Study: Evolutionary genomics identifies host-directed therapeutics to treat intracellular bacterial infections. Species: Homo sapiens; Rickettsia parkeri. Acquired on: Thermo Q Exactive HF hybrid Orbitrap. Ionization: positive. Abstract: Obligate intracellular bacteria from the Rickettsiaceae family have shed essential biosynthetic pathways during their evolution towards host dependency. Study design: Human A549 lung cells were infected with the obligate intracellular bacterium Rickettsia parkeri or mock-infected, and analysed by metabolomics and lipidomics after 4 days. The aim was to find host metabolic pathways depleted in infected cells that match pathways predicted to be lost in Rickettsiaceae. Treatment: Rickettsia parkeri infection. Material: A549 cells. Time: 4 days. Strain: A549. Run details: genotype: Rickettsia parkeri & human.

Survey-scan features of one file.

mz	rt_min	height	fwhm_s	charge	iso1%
87.026	2.31	3.4e5	18	-	-
272.185	2.31	3.3e5	11	1	27
130.069	2.31	2.9e5	17	-	-
83.060	2.32	1.3e6	4	-	-
102.055	2.32	1.2e6	1	-	-
128.071	2.32	3.4e5	8	-	-
113.964	2.33	2.0e6	2	1	3
96.044	2.33	2.6e5	24	-	-
159.124	2.33	2.5e5	5	-	-
206.102	2.33	2.5e5	32	-	-
77.039	2.34	3.0e5	8	-	-
111.020	2.34	9.3e5	3	-	-
183.985	2.34	2.8e5	13	-	-
182.993	2.34	2.7e5	7	-	-
182.976	2.34	2.2e5	13	-	-
84.081	2.35	7.9e5	9	-	-
74.060	2.37	3.4e5	5	-	-
142.134	2.38	2.4e6	10	-	-
113.964	2.38	1.8e6	3	-	-
61.040	2.38	1.0e6	14	-	-
83.060	2.39	1.3e6	2	-	-
132.102	2.39	6.2e5	50	-	-
318.886	2.39	5.2e5	25	-	-
330.916	2.39	3.5e5	13	-	-
182.995	2.39	2.4e5	18	-	-
326.920	2.39	2.3e5	11	-	-
305.899	2.40	3.0e5	23	-	-
77.039	2.40	3.2e5	6	-	-
113.964	2.41	1.7e6	23	-	-
182.976	2.41	2.2e5	16	-	-
72.937	2.41	2.1e5	34	-	-
214.101	2.42	4.7e5	4	-	-
61.040	2.43	1.1e6	5	-	-
111.020	2.43	8.1e5	25	-	-
192.138	2.44	3.5e5	199	-	-
100.076	2.45	2.5e6	5	-	-
98.512	2.45	2.1e6	14	-	-
190.053	2.45	1.7e6	22	1	9
144.138	2.45	1.1e6	21	-	-
321.069	2.45	7.4e5	16	1	16
116.082	2.45	3.8e5	105	-	-
236.053	2.45	2.2e5	14	-	-
83.060	2.46	1.4e6	11	-	-
60.045	2.46	9.8e5	6	-	-
164.074	2.47	1.4e6	2	-	-
196.159	2.47	2.5e5	29	-	-
95.086	2.48	2.4e5	19	-	-
77.039	2.49	3.1e5	7	-	-
142.962	2.49	2.7e5	18	-	-
84.081	2.50	8.3e5	7	-	-
214.100	2.50	4.9e5	5	-	-
80.049	2.51	1.3e6	2	-	-
136.112	2.52	3.3e5	10	-	-
196.161	2.52	2.2e5	6	-	-
80.050	2.53	1.4e6	2	-	-
86.096	2.55	6.3e5	7	-	-
214.101	2.56	4.8e5	14	-	-
214.080	2.56	4.4e5	12	-	-
131.162	2.58	1.3e6	12	-	-
147.047	2.58	3.4e5	6	-	-
187.144	2.58	2.6e5	12	-	-
60.045	2.59	1.0e6	11	-	-
136.062	2.62	1.4e6	37	-	-
298.097	2.63	2.5e6	9	1	15
191.962	2.64	1.5e6	16	-	-
130.068	2.64	2.6e5	9	-	-
189.160	2.65	4.6e5	9	-	-
176.065	2.65	3.6e5	11	-	-
265.970	2.65	2.4e5	22	-	-
183.985	2.65	2.3e5	6	-	-
193.959	2.65	4.8e5	16	-	-
271.020	2.65	4.2e5	39	-	-
110.522	2.65	2.4e5	4	-	-
80.049	2.66	1.6e6	28	-	-
77.039	2.66	3.1e5	6	-	-
100.076	2.67	2.5e6	2	-	-
160.964	2.67	8.7e5	16	-	-
214.080	2.67	3.8e5	4	-	-
176.066	2.67	3.5e5	7	-	-
232.988	2.67	2.9e5	16	-	-
125.107	2.68	3.4e5	18	-	-
333.930	2.68	2.4e5	14	-	-
86.096	2.69	1.2e6	10	1	8
103.956	2.69	2.9e5	47	-	-
77.039	2.71	3.1e5	3	-	-
112.018	2.71	2.9e5	9	-	-
77.039	2.73	2.6e5	2	-	-
83.060	2.74	1.3e6	3	-	-
130.068	2.74	3.3e5	6	-	-
123.055	2.75	1.6e6	20	-	-
132.066	2.75	9.0e5	7	-	-
114.055	2.75	8.6e5	9	-	-
140.996	2.75	5.3e5	8	-	-
177.073	2.75	3.6e5	21	-	-
159.047	2.76	9.2e5	23	-	-
87.026	2.76	5.9e5	20	-	-
210.114	2.76	5.3e5	12	-	-
98.512	2.77	1.3e6	22	-	-
195.157	2.78	3.7e5	185	-	-
83.060	2.78	1.3e6	2	-	-
338.178	2.78	2.7e5	8	-	-
262.109	2.78	2.3e5	18	-	-
100.076	2.79	2.5e6	5	-	-
130.068	2.79	3.1e5	2	-	-
110.522	2.79	2.3e5	12	-	-
299.048	2.80	2.4e5	20	-	-
410.180	2.80	2.2e5	7	-	-
335.147	2.80	5.9e5	8	-	-
214.080	2.80	4.0e5	3	-	-
340.075	2.80	3.2e5	7	1	21
310.147	2.81	1.5e6	9	1	13
309.151	2.81	7.4e5	9	1	9
336.143	2.82	7.7e5	10	1	15
130.068	2.82	2.9e5	5	-	-
103.131	2.83	4.8e5	4	-	-
84.081	2.84	8.7e5	46	-	-
176.081	2.84	3.8e5	18	-	-
245.186	2.84	3.3e5	17	-	-
414.083	2.84	3.2e5	21	-	-
331.063	2.84	1.2e6	12	-	-
77.039	2.84	2.7e5	7	-	-
138.091	2.86	9.6e5	11	1	12
110.065	2.87	1.9e6	6	-	-
114.091	2.87	1.1e6	6	-	-
219.080	2.87	5.1e5	23	-	-
372.090	2.87	3.4e5	6	-	-
123.096	2.87	3.0e5	10	-	-
198.176	2.87	2.9e5	59	-	-
199.181	2.88	2.6e5	70	-	-
423.105	2.90	7.6e5	9	-	-
123.055	2.92	1.6e6	89	-	-
140.996	2.92	4.3e5	52	-	-
110.065	2.93	1.7e6	6	-	-
114.091	2.93	1.2e6	8	-	-
321.069	2.93	8.6e5	12	-	-
135.102	2.93	7.6e5	39	-	-
280.043	2.93	7.2e5	15	-	-
202.180	2.93	6.7e5	12	1	20
425.973	2.93	2.7e5	17	1	22
196.180	2.93	2.5e5	49	-	-
196.159	2.93	2.3e5	12	-	-
97.040	2.93	2.2e5	39	-	-
77.039	2.94	2.5e5	5	-	-
316.019	2.95	3.5e5	14	-	-
214.080	2.97	5.0e5	17	-	-
130.159	2.97	2.5e6	25	-	-
146.154	2.97	1.3e6	17	-	-
103.131	2.97	1.3e6	6	-	-
83.060	2.97	1.3e6	4	-	-
236.053	2.97	2.6e5	12	-	-
80.049	3.00	1.4e6	2	-	-
214.099	3.00	4.2e5	2	-	-
77.039	3.00	3.6e5	2	-	-
112.112	3.01	2.4e6	5	-	-
83.060	3.02	1.4e6	2	-	-
61.040	3.02	1.3e6	2	-	-
100.076	3.03	2.6e6	18	-	-
270.983	3.03	2.7e5	14	-	-
80.049	3.04	1.5e6	17	-	-
136.062	3.04	1.5e6	17	-	-
196.159	3.04	2.8e5	14	-	-
196.161	3.04	2.6e5	5	-	-
83.060	3.05	2.2e6	2	1	5
77.039	3.05	3.0e5	4	-	-
178.033	3.06	2.9e5	19	-	-
83.060	3.08	2.6e6	2	1	4
306.960	3.08	2.6e5	17	-	-
83.060	3.11	1.7e6	3	-	-
318.886	3.12	2.9e5	23	1	18
100.076	3.13	2.5e6	2	-	-
60.045	3.13	1.1e6	31	-	-
77.039	3.14	3.1e5	6	-	-
100.076	3.16	2.4e6	3	-	-
251.139	3.17	2.2e5	11	1	19
101.107	3.20	3.2e5	7	-	-
114.091	3.22	1.2e6	5	-	-
88.112	3.23	7.1e5	5	-	-
156.138	3.24	6.0e5	8	-	-
101.107	3.24	3.2e5	21	-	-
174.149	3.24	5.9e5	10	1	9
83.060	3.26	1.1e6	6	-	-
136.062	3.26	1.4e6	3	-	-
114.128	3.28	4.8e5	19	-	-
116.107	3.29	4.1e5	91	-	-
196.159	3.29	2.9e5	10	-	-
119.126	3.29	2.2e5	14	-	-
80.049	3.31	1.6e6	5	-	-
114.091	3.31	1.1e6	6	-	-
312.011	3.31	2.4e5	9	-	-
222.122	3.32	2.8e5	12	-	-
202.107	3.33	4.9e5	12	-	-
158.154	3.33	2.8e5	53	-	-
493.148	3.33	2.2e5	7	-	-
100.076	3.34	2.6e6	3	-	-
83.060	3.34	1.6e6	5	-	-
315.064	3.34	9.6e5	10	1	15
113.964	3.34	9.4e5	10	-	-
310.014	3.34	5.7e5	12	-	-
211.133	3.34	5.6e5	174	-	-
122.096	3.34	5.0e5	90	-	-
196.180	3.34	2.7e5	46	-	-
242.100	3.35	1.7e6	10	1	10
61.040	3.35	1.3e6	16	-	-
135.102	3.35	8.6e5	43	-	-
180.159	3.35	3.7e5	200	-	-
246.114	3.35	3.2e5	9	-	-
77.039	3.36	2.8e5	6	-	-
84.081	3.37	7.9e5	5	-	-
214.102	3.37	4.8e5	46	-	-
80.049	3.38	1.3e6	2	-	-
214.080	3.40	4.6e5	6	-	-
214.099	3.42	5.4e5	9	-	-
130.159	3.44	1.4e6	26	-	-
136.062	3.45	1.5e6	18	-	-
114.091	3.45	1.1e6	3	-	-
83.060	3.45	1.4e6	8	-	-
60.045	3.45	1.0e6	9	-	-
231.170	3.45	5.7e5	12	-	-
88.112	3.46	9.3e5	14	-	-
121.040	3.46	8.0e5	4	-	-
100.039	3.47	2.5e5	16	-	-
93.045	3.48	3.2e5	8	-	-
214.105	3.49	2.4e5	34	-	-
214.080	3.50	3.7e5	6	-	-
77.039	3.50	2.5e5	5	-	-
100.076	3.52	2.5e6	3	-	-
120.081	3.52	3.9e5	8	-	-
140.047	3.52	3.4e5	11	-	-
139.054	3.53	5.5e5	2	-	-
250.128	3.53	4.1e5	17	-	-
331.915	3.53	4.0e5	19	1	14
229.012	3.53	3.1e5	18	-	-
139.044	3.53	3.0e5	10	-	-
282.120	3.53	2.6e5	12	-	-
194.154	3.54	2.5e6	341	-	-
116.071	3.54	1.3e6	65	-	-
114.091	3.54	1.1e6	4	-	-
88.112	3.54	9.6e5	4	-	-
300.290	3.54	8.4e5	23	1	22
537.535	3.54	3.0e5	86	-	-
170.081	3.54	1.4e6	25	1	9
680.480	3.54	2.3e5	26	-	-
128.951	3.55	2.2e5	28	-	-
100.076	3.58	2.6e6	2	-	-
196.178	3.58	2.8e5	20	-	-
116.071	3.58	1.1e6	6	-	-
204.086	3.59	2.3e5	18	-	-
136.062	3.60	1.5e6	5	-	-
83.060	3.61	1.4e6	5	-	-
80.049	3.61	1.4e6	17	-	-
77.039	3.63	2.8e5	5	-	-
131.930	3.63	2.5e5	40	-	-
214.080	3.65	4.1e5	7	-	-
153.139	3.65	2.2e5	14	-	-
83.060	3.68	1.3e6	3	-	-
110.020	3.68	1.3e6	2	-	-
114.091	3.68	1.1e6	2	-	-
77.039	3.70	2.7e5	2	-	-
110.020	3.72	1.2e6	17	-	-
114.091	3.72	1.2e6	8	-	-
100.076	3.72	2.6e6	5	-	-
119.126	3.72	1.4e6	2	1	4
162.076	3.72	1.1e6	95	-	-
60.045	3.72	1.1e6	8	-	-
234.062	3.72	5.1e5	13	-	-
144.066	3.73	4.7e5	13	-	-
60.045	3.74	1.1e6	4	-	-
123.092	3.74	3.6e5	16	-	-
86.096	3.75	1.6e6	15	1	6
235.055	3.75	2.7e5	12	-	-
208.154	3.75	2.5e5	28	-	-
116.071	3.77	1.3e6	12	-	-
338.342	3.77	8.0e5	64	1	24
88.076	3.77	7.4e5	92	-	-
214.080	3.79	4.9e5	10	-	-
196.161	3.80	2.7e5	15	-	-
100.076	3.81	2.4e6	4	-	-
60.045	3.81	8.7e5	3	-	-
204.098	3.81	3.6e5	15	1	14
255.006	3.81	1.9e6	17	-	-
83.060	3.81	1.2e6	2	-	-
130.159	3.81	1.0e6	27	-	-
213.979	3.81	8.6e5	18	-	-
158.081	3.81	3.4e5	11	-	-
84.081	3.83	8.7e5	27	-	-
77.039	3.84	3.1e5	6	-	-
83.060	3.84	1.2e6	3	-	-
64.016	3.84	3.9e5	90	-	-
100.076	3.85	2.4e6	2	-	-
146.154	3.85	2.9e5	10	-	-
202.180	3.85	2.5e5	12	-	-
124.039	3.86	2.5e6	13	-	-
114.091	3.86	1.2e6	3	-	-
257.006	3.86	3.4e5	17	-	-
231.990	3.86	2.3e5	17	-	-
196.097	3.89	2.5e6	8	1	12
130.086	3.90	5.4e5	2	-	-
198.176	3.90	3.3e5	121	-	-
136.076	3.90	2.6e5	8	-	-
226.180	3.90	2.1e5	58	-	-
83.060	3.90	1.2e6	2	-	-
88.076	3.91	7.3e5	7	1	6
136.062	3.92	1.7e6	34	-	-
80.049	3.92	1.5e6	18	-	-
60.045	3.92	1.1e6	7	-	-
132.102	3.92	7.4e5	39	-	-
232.210	3.92	5.4e5	19	1	15
114.091	3.92	1.2e6	5	-	-
228.196	3.93	4.8e5	85	-	-
77.039	3.95	2.7e5	4	-	-
141.959	3.95	2.5e6	2	-	-
70.065	3.97	3.5e5	40	-	-
114.091	3.98	1.1e6	4	-	-
100.076	3.99	2.5e6	6	-	-
116.071	3.99	1.1e6	8	-	-
77.039	4.00	2.7e5	3	-	-
110.020	4.03	1.1e6	10	-	-
402.212	4.04	4.8e5	10	-	-
187.122	4.04	2.3e5	10	-	-
114.091	4.05	1.1e6	3	-	-
162.058	4.05	5.2e5	28	-	-
565.566	4.06	2.2e5	35	1	43
205.064	4.06	1.7e6	41	-	-
60.045	4.06	1.0e6	9	-	-
84.081	4.08	9.5e5	17	-	-
77.039	4.08	3.1e5	10	-	-
100.076	4.11	2.6e6	7	-	-
116.071	4.11	1.1e6	16	-	-
114.091	4.11	1.1e6	6	-	-
88.076	4.11	8.0e5	7	-	-
198.087	4.11	4.8e5	12	-	-
80.049	4.11	1.4e6	18	-	-
184.058	4.11	2.4e5	36	-	-
214.099	4.13	4.6e5	20	-	-
83.060	4.14	1.3e6	4	-	-
100.112	4.15	6.1e5	43	1	10
83.060	4.18	1.2e6	2	-	-
214.102	4.18	4.8e5	23	-	-
100.076	4.19	2.5e6	5	-	-
114.091	4.19	1.1e6	4	-	-
122.096	4.19	5.5e5	80	-	-
196.161	4.19	3.1e5	19	-	-
60.045	4.20	1.1e6	12	-	-
77.039	4.21	2.8e5	4	-	-
139.050	4.23	2.3e5	14	-	-
83.060	4.24	1.2e6	2	-	-
214.101	4.29	5.2e5	8	-	-
77.039	4.29	3.2e5	3	-	-
214.105	4.29	2.3e5	18	-	-
84.081	4.32	1.0e6	10	-	-
88.076	4.33	7.0e5	18	-	-
107.070	4.33	2.3e5	61	-	-
83.060	4.33	1.3e6	5	-	-
100.076	4.35	2.5e6	5	-	-
77.039	4.36	3.7e5	3	-	-
214.074	4.36	2.4e5	20	-	-
214.033	4.36	2.3e5	4	-	-
83.060	4.36	1.3e6	2	-	-
196.097	4.36	2.5e5	7	-	-
214.101	4.37	5.9e5	11	-	-
214.080	4.38	6.0e5	12	-	-
196.180	4.38	2.3e5	5	-	-
259.930	4.39	3.6e5	10	-	-
216.906	4.40	9.3e5	16	1	7
152.071	4.40	6.6e5	13	1	13
257.932	4.40	3.1e5	15	-	-
110.020	4.40	1.3e6	16	-	-
80.049	4.40	1.1e6	32	-	-
146.027	4.40	9.8e5	21	1	9
114.091	4.41	1.1e6	14	-	-
60.045	4.41	1.0e6	10	-	-
235.111	4.41	2.6e5	5	-	-
83.060	4.45	1.5e6	3	-	-
61.040	4.45	1.2e6	52	-	-
218.904	4.45	8.6e5	15	-	-
104.107	4.46	2.9e5	9	-	-
786.600	4.48	3.8e5	11	1	48
760.585	4.49	1.5e6	9	1	50
758.569	4.49	5.2e5	8	-	-
214.102	4.50	4.6e5	7	-	-
196.180	4.50	2.5e5	15	-	-
138.091	4.50	2.2e5	51	-	-
759.572	4.51	3.0e5	8	-	-
77.039	4.52	2.9e5	5	-	-
762.592	4.52	2.4e5	8	-	-
141.066	4.52	2.3e5	105	-	-
60.045	4.52	1.0e6	3	-	-
98.512	4.53	8.6e5	25	-	-
84.081	4.54	1.5e6	4	-	-
196.161	4.54	3.0e5	4	-	-
75.093	4.54	2.2e5	20	-	-
100.076	4.55	2.5e6	4	-	-
732.554	4.55	1.8e6	7	1	46
343.295	4.55	1.5e6	11	1	22
718.574	4.55	3.6e5	11	-	-
354.932	4.55	2.3e5	34	-	-
746.605	4.56	3.0e5	10	-	-
140.962	4.57	3.2e5	18	-	-
83.060	4.59	1.8e6	6	-	-
182.982	4.59	3.5e5	6	-	-
